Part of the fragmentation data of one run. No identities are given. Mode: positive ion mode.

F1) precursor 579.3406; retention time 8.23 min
152.998 | 6 / 162.982 | 8 / 180.993 | 42 / 199.004 | 10 / 216.994 | 8 / 219.010 | 8 / 235.005 | 34 / 237.056 | 9 / 244.989 | 20 / 263.000 | 100 / 264.003 | 10 / 319.064 | 14 / 393.139 | 5 / 449.203 | 6

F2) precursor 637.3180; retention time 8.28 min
147.121 | 4 / 325.205 | 13 / 337.031 | 25 / 337.113 | 9 / 338.036 | 4 / 393.094 | 36 / 469.125 | 7 / 525.188 | 28 / 526.193 | 8 / 581.183 | 4 / 581.254 | 100 / 582.257 | 39 / 635.439 | 4 / 637.317 | 37

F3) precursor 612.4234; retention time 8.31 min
117.094 | 2 / 157.103 | 1 / 180.991 | 2 / 283.270 | 2 / 315.105 | 2 / 389.176 | 3 / 609.365 | 2 / 609.410 | 3 / 612.423 | 100

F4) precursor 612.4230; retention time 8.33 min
179.074 | 1 / 259.034 | 2 / 283.263 | 2 / 284.272 | 1 / 313.204 | 1 / 315.103 | 3 / 337.107 | 1 / 389.257 | 1 / 447.295 | 1 / 561.247 | 1 / 609.341 | 2 / 609.410 | 2 / 609.915 | 2 / 612.424 | 100

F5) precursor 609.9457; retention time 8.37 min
117.094 | 100 / 180.994 | 52 / 283.270 | 62 / 313.206 | 44 / 389.252 | 65 / 447.304 | 43 / 505.346 | 49 / 606.457 | 45 / 607.408 | 95 / 608.415 | 54

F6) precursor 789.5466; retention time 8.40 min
184.079 | 2 / 337.108 | 5 / 365.145 | 2 / 366.138 | 2 / 475.332 | 4 / 551.321 | 3 / 787.514 | 2 / 787.953 | 2 / 789.546 | 100

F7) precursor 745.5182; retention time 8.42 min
133.089 | 1 / 309.282 | 2 / 311.296 | 1 / 337.109 | 1 / 743.507 | 2 / 743.922 | 1 / 745.521 | 100

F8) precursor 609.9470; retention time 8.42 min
117.093 | 60 / 337.108 | 54 / 447.300 | 58 / 459.288 | 72 / 606.902 | 100 / 607.417 | 89 / 608.409 | 61

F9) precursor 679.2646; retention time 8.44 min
243.101 | 2 / 309.285 | 13 / 310.285 | 4 / 337.110 | 52 / 338.111 | 11 / 339.124 | 2 / 365.142 | 100 / 366.147 | 30 / 367.144 | 2 / 675.511 | 1 / 676.481 | 2 / 677.440 | 3

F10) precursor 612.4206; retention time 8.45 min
115.078 | 3 / 317.177 | 3 / 427.363 | 3 / 609.353 | 5 / 609.434 | 2 / 610.359 | 4 / 612.422 | 100

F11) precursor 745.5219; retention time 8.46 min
337.111 | 6 / 338.121 | 3 / 365.145 | 4 / 742.524 | 4 / 743.422 | 4 / 743.536 | 3 / 745.520 | 100

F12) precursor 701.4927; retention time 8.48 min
261.116 | 3 / 337.116 | 3 / 365.142 | 8 / 699.403 | 4 / 699.501 | 3 / 699.900 | 3 / 701.495 | 100

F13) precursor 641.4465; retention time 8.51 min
117.092 | 2 / 305.157 | 3 / 313.203 | 2 / 325.204 | 16 / 326.206 | 3 / 337.110 | 11 / 639.451 | 4 / 639.937 | 3 / 641.445 | 100

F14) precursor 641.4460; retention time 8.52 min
117.094 | 1 / 149.056 | 2 / 175.132 | 2 / 313.205 | 2 / 325.201 | 8 / 326.211 | 3 / 337.114 | 6 / 638.439 | 1 / 639.386 | 2 / 639.429 | 2 / 639.466 | 2 / 639.925 | 2 / 641.445 | 100

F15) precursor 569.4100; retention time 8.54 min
567.317 | 4 / 567.367 | 7 / 569.412 | 100

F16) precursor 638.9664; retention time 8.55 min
117.091 | 19 / 175.137 | 31 / 233.175 | 21 / 309.280 | 27 / 310.282 | 20 / 325.203 | 99 / 326.208 | 21 / 337.108 | 100 / 447.311 | 23 / 563.395 | 23 / 622.424 | 19 / 637.387 | 31

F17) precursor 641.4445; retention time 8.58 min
117.092 | 1 / 157.108 | 1 / 175.141 | 1 / 186.129 | 1 / 325.202 | 3 / 331.214 | 1 / 337.108 | 4 / 389.263 | 1 / 447.299 | 2 / 505.346 | 1 / 621.423 | 1 / 638.437 | 1 / 639.414 | 1 / 641.444 | 100

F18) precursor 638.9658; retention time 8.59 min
117.094 | 40 / 175.134 | 32 / 325.202 | 84 / 326.207 | 27 / 337.112 | 100 / 371.244 | 28 / 447.305 | 52 / 621.415 | 36 / 637.395 | 31 / 637.446 | 38

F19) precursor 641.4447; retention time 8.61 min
175.137 | 1 / 186.129 | 1 / 233.179 | 1 / 325.203 | 4 / 326.211 | 1 / 337.110 | 3 / 389.252 | 1 / 447.299 | 2 / 505.343 | 1 / 621.420 | 1 / 638.414 | 1 / 639.410 | 1 / 639.894 | 1 / 641.444 | 100

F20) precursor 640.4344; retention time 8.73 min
115.080 | 3 / 325.202 | 17 / 326.206 | 4 / 337.111 | 16 / 338.115 | 3 / 637.437 | 5 / 638.357 | 3 / 640.436 | 100

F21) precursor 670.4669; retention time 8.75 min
117.092 | 2 / 325.204 | 1 / 365.137 | 1 / 389.264 | 1 / 447.296 | 2 / 563.388 | 1 / 621.423 | 1 / 667.416 | 2 / 667.508 | 2 / 668.415 | 1 / 668.519 | 2 / 670.467 | 100

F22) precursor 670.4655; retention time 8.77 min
117.095 | 2 / 175.134 | 1 / 233.179 | 1 / 365.142 | 1 / 389.258 | 1 / 447.295 | 1 / 505.347 | 1 / 563.378 | 1 / 621.430 | 1 / 667.409 | 2 / 667.526 | 1 / 668.407 | 1 / 668.466 | 1 / 670.466 | 100

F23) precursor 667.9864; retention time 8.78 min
157.106 | 47 / 175.136 | 77 / 186.130 | 46 / 233.177 | 46 / 325.199 | 48 / 331.215 | 54 / 365.142 | 100 / 371.241 | 45 / 389.249 | 75 / 447.299 | 66 / 563.385 | 53 / 664.483 | 60 / 665.435 | 70 / 665.489 | 83

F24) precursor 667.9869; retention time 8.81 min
117.092 | 84 / 157.121 | 38 / 175.137 | 100 / 233.177 | 43 / 325.203 | 75 / 365.144 | 60 / 389.257 | 72 / 447.291 | 38 / 505.344 | 66 / 563.387 | 65 / 621.434 | 50 / 664.480 | 39 / 665.451 | 49 / 665.495 | 74

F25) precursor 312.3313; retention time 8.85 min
88.079 | 9 / 105.035 | 20 / 149.061 | 54 / 150.064 | 3 / 312.331 | 100

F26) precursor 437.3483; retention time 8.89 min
109.101 | 4 / 121.104 | 3 / 135.117 | 5 / 149.097 | 4 / 177.167 | 4 / 189.168 | 8 / 233.195 | 7 / 235.170 | 8 / 259.213 | 4 / 287.241 | 14 / 299.241 | 4 / 419.334 | 4 / 423.357 | 6 / 437.347 | 100

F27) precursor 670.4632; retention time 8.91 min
115.078 | 4 / 197.014 | 5 / 325.201 | 3 / 337.106 | 2 / 365.140 | 4 / 563.381 | 2 / 667.099 | 3 / 667.418 | 7 / 667.528 | 3 / 668.417 | 3 / 668.457 | 4 / 668.954 | 2 / 670.464 | 100

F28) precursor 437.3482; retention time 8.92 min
93.071 | 4 / 135.122 | 5 / 149.097 | 7 / 149.134 | 4 / 177.169 | 9 / 189.168 | 7 / 191.181 | 6 / 233.194 | 9 / 235.172 | 7 / 285.225 | 4 / 287.238 | 14 / 419.329 | 4 / 423.362 | 5 / 437.347 | 100

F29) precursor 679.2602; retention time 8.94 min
99.082 | 2 / 108.087 | 3 / 115.077 | 2 / 117.093 | 5 / 157.124 | 2 / 175.134 | 4 / 233.171 | 2 / 337.109 | 50 / 338.113 | 9 / 365.141 | 100 / 366.144 | 22 / 367.145 | 2 / 677.415 | 2 / 677.475 | 2

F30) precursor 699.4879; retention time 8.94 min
81.034 | 1 / 117.095 | 1 / 175.137 | 1 / 186.124 | 1 / 233.178 | 2 / 337.112 | 1 / 371.249 | 1 / 447.301 | 1 / 459.335 | 2 / 505.338 | 1 / 563.387 | 2 / 679.477 | 1 / 697.490 | 1 / 699.486 | 100

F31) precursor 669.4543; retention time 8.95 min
115.077 | 7 / 165.088 | 5 / 325.205 | 5 / 365.143 | 10 / 667.341 | 6 / 667.405 | 17 / 667.479 | 6 / 669.459 | 100

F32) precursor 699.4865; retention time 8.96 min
117.093 | 1 / 157.105 | 1 / 175.134 | 1 / 331.217 | 1 / 337.105 | 1 / 384.328 | 1 / 447.294 | 1 / 448.305 | 1 / 505.348 | 1 / 621.427 | 1 / 679.462 | 1 / 697.472 | 1 / 699.485 | 100

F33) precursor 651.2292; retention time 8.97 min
87.047 | 1 / 337.109 | 100 / 338.112 | 20 / 339.113 | 2 / 632.431 | 1 / 648.434 | 1 / 648.939 | 1 / 649.421 | 2 / 649.460 | 2

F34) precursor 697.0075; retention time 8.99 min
117.094 | 71 / 157.103 | 45 / 186.123 | 41 / 233.179 | 46 / 331.212 | 75 / 337.107 | 77 / 389.255 | 100 / 447.292 | 90 / 505.340 | 99 / 506.358 | 41 / 563.380 | 71 / 621.424 | 57 / 679.467 | 78 / 695.445 | 53

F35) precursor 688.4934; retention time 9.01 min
117.093 | 97 / 157.104 | 24 / 157.122 | 22 / 175.135 | 56 / 233.177 | 32 / 313.203 | 42 / 331.211 | 36 / 389.258 | 83 / 447.298 | 100 / 505.339 | 70 / 561.369 | 23 / 563.383 | 74 / 621.424 | 53 / 679.471 | 40

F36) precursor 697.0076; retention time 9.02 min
117.092 | 70 / 157.103 | 56 / 175.135 | 51 / 186.127 | 45 / 233.176 | 45 / 331.217 | 73 / 337.106 | 63 / 384.330 | 100 / 389.256 | 53 / 447.302 | 56 / 505.341 | 59 / 563.385 | 93 / 693.467 | 53 / 694.470 | 58

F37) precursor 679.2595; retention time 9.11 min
108.088 | 3 / 175.133 | 3 / 337.109 | 45 / 338.111 | 9 / 364.362 | 3 / 365.141 | 100 / 366.145 | 24 / 367.144 | 4 / 381.387 | 14 / 382.392 | 3 / 645.640 | 12 / 646.640 | 3 / 663.646 | 2 / 677.464 | 6

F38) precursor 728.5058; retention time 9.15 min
175.136 | 1 / 186.127 | 2 / 447.293 | 2 / 505.344 | 2 / 563.384 | 1 / 621.422 | 1 / 679.456 | 1 / 724.966 | 2 / 725.498 | 6 / 725.834 | 6 / 726.173 | 4 / 726.501 | 2 / 726.841 | 1 / 728.505 | 100

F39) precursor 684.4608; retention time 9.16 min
115.077 | 4 / 337.110 | 3 / 338.113 | 4 / 365.145 | 4 / 366.146 | 6 / 367.146 | 6 / 381.386 | 14 / 382.388 | 3 / 645.640 | 13 / 646.638 | 7 / 661.459 | 4 / 680.953 | 4 / 681.450 | 8 / 684.461 | 100

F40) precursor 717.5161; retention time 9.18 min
117.092 | 97 / 157.106 | 32 / 175.135 | 60 / 186.125 | 34 / 233.178 | 39 / 331.213 | 38 / 389.257 | 95 / 447.300 | 100 / 505.342 | 92 / 506.342 | 32 / 563.384 | 70 / 564.387 | 35 / 621.429 | 69 / 679.467 | 61

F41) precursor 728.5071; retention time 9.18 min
117.094 | 1 / 175.135 | 1 / 186.126 | 1 / 233.179 | 1 / 389.260 | 1 / 447.295 | 2 / 505.339 | 2 / 563.383 | 1 / 621.427 | 1 / 725.502 | 2 / 725.836 | 4 / 726.174 | 2 / 726.510 | 1 / 728.506 | 100

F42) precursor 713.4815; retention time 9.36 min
108.087 | 5 / 115.077 | 6 / 117.093 | 6 / 157.125 | 5 / 331.211 | 3 / 337.106 | 7 / 387.240 | 3 / 447.299 | 4 / 505.336 | 5 / 506.347 | 3 / 679.467 | 3 / 690.480 | 4 / 711.443 | 8 / 713.483 | 100

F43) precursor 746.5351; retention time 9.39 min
115.077 | 33 / 117.092 | 77 / 157.105 | 32 / 175.135 | 53 / 186.125 | 33 / 233.177 | 39 / 331.211 | 32 / 389.257 | 82 / 447.298 | 100 / 505.340 | 87 / 563.383 | 67 / 621.424 | 57 / 679.469 | 54 / 737.510 | 38

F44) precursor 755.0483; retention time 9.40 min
115.077 | 26 / 117.092 | 41 / 157.104 | 44 / 175.136 | 51 / 186.123 | 43 / 371.245 | 23 / 389.255 | 44 / 390.261 | 21 / 447.298 | 100 / 505.341 | 53 / 563.384 | 42 / 621.425 | 44 / 679.468 | 47 / 737.504 | 28

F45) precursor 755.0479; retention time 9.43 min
115.077 | 75 / 117.093 | 61 / 175.134 | 61 / 233.181 | 52 / 313.200 | 36 / 389.254 | 59 / 447.303 | 86 / 503.322 | 33 / 505.341 | 94 / 563.384 | 100 / 621.429 | 66 / 679.478 | 51 / 680.473 | 44 / 737.519 | 40

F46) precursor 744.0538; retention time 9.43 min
115.076 | 50 / 117.093 | 66 / 157.124 | 28 / 175.135 | 56 / 233.177 | 33 / 331.213 | 35 / 389.255 | 92 / 445.280 | 31 / 447.297 | 100 / 505.340 | 83 / 563.384 | 55 / 621.426 | 59 / 679.470 | 48 / 737.511 | 35

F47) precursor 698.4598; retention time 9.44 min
101.063 | 4 / 337.095 | 5 / 384.332 | 7 / 401.358 | 5 / 675.452 | 7 / 698.458 | 100

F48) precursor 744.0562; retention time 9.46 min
115.077 | 62 / 117.093 | 50 / 175.136 | 41 / 387.239 | 35 / 389.257 | 46 / 445.283 | 26 / 447.297 | 68 / 503.325 | 27 / 505.341 | 45 / 563.382 | 47 / 621.425 | 42 / 679.469 | 29 / 737.514 | 29 / 742.504 | 100

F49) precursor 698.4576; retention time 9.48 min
337.115 | 5 / 384.333 | 7 / 401.355 | 5 / 698.459 | 100

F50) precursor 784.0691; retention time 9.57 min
115.078 | 36 / 117.092 | 86 / 157.105 | 41 / 175.134 | 60 / 186.126 | 67 / 233.174 | 36 / 389.253 | 52 / 447.298 | 51 / 505.340 | 74 / 506.351 | 36 / 563.382 | 65 / 621.427 | 100 / 679.475 | 48 / 737.509 | 59

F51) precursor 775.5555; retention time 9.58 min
115.077 | 35 / 117.092 | 80 / 157.106 | 32 / 175.135 | 78 / 233.176 | 31 / 313.200 | 32 / 331.213 | 36 / 389.255 | 100 / 447.299 | 98 / 505.339 | 86 / 563.384 | 72 / 621.426 | 63 / 679.467 | 54 / 737.507 | 39

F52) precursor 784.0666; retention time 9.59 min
117.091 | 41 / 157.105 | 48 / 157.124 | 39 / 175.135 | 71 / 233.177 | 38 / 389.256 | 53 / 447.303 | 100 / 448.303 | 36 / 505.343 | 74 / 563.381 | 59 / 621.428 | 78 / 679.466 | 50 / 680.474 | 32 / 737.514 | 38

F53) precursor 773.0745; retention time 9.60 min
115.076 | 32 / 117.092 | 75 / 157.106 | 32 / 157.124 | 30 / 175.135 | 57 / 186.126 | 34 / 233.177 | 34 / 389.255 | 83 / 447.297 | 100 / 505.341 | 94 / 563.384 | 78 / 621.425 | 72 / 679.469 | 55 / 737.510 | 43

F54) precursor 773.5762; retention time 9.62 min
115.077 | 51 / 117.092 | 81 / 157.105 | 36 / 175.135 | 56 / 186.127 | 34 / 331.213 | 36 / 389.255 | 78 / 447.296 | 100 / 505.339 | 86 / 563.385 | 65 / 619.411 | 32 / 621.426 | 70 / 679.469 | 64 / 737.510 | 48

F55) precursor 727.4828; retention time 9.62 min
115.077 | 4 / 117.091 | 7 / 137.107 | 7 / 166.128 | 4 / 203.127 | 4 / 337.106 | 6 / 704.469 | 7 / 725.505 | 20 / 725.839 | 21 / 727.477 | 100

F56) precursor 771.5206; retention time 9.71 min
115.077 | 10 / 117.090 | 11 / 157.103 | 6 / 157.125 | 5 / 175.131 | 8 / 387.240 | 9 / 389.258 | 12 / 445.284 | 5 / 447.294 | 11 / 505.346 | 14 / 563.385 | 12 / 621.421 | 8 / 679.466 | 8 / 771.525 | 100

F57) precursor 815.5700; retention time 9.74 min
157.106 | 1 / 175.135 | 1 / 186.126 | 2 / 233.177 | 2 / 337.111 | 1 / 338.113 | 1 / 389.253 | 2 / 447.295 | 2 / 506.337 | 1 / 563.384 | 2 / 621.421 | 1 / 679.466 | 1 / 737.510 | 1 / 815.567 | 100

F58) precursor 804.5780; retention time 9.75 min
117.091 | 71 / 157.105 | 42 / 175.135 | 70 / 186.124 | 37 / 233.175 | 33 / 331.212 | 32 / 389.254 | 79 / 447.298 | 100 / 505.341 | 82 / 563.383 | 85 / 621.424 | 64 / 679.465 | 54 / 737.509 | 52 / 795.554 | 34

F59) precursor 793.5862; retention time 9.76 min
87.047 | 18 / 99.081 | 18 / 101.099 | 10 / 108.087 | 69 / 115.076 | 34 / 117.092 | 100 / 137.108 | 40 / 157.123 | 34 / 166.131 | 18 / 175.134 | 93 / 233.176 | 48 / 291.217 | 12 / 309.227 | 11 / 367.271 | 15

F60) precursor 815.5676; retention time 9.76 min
117.092 | 1 / 157.112 | 1 / 175.134 | 1 / 186.125 | 1 / 331.218 | 1 / 337.108 | 2 / 389.257 | 1 / 447.299 | 2 / 505.341 | 1 / 563.380 | 2 / 621.419 | 1 / 679.466 | 2 / 737.505 | 1 / 815.568 | 100

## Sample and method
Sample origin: Homo sapiens
MS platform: maXis
Preparation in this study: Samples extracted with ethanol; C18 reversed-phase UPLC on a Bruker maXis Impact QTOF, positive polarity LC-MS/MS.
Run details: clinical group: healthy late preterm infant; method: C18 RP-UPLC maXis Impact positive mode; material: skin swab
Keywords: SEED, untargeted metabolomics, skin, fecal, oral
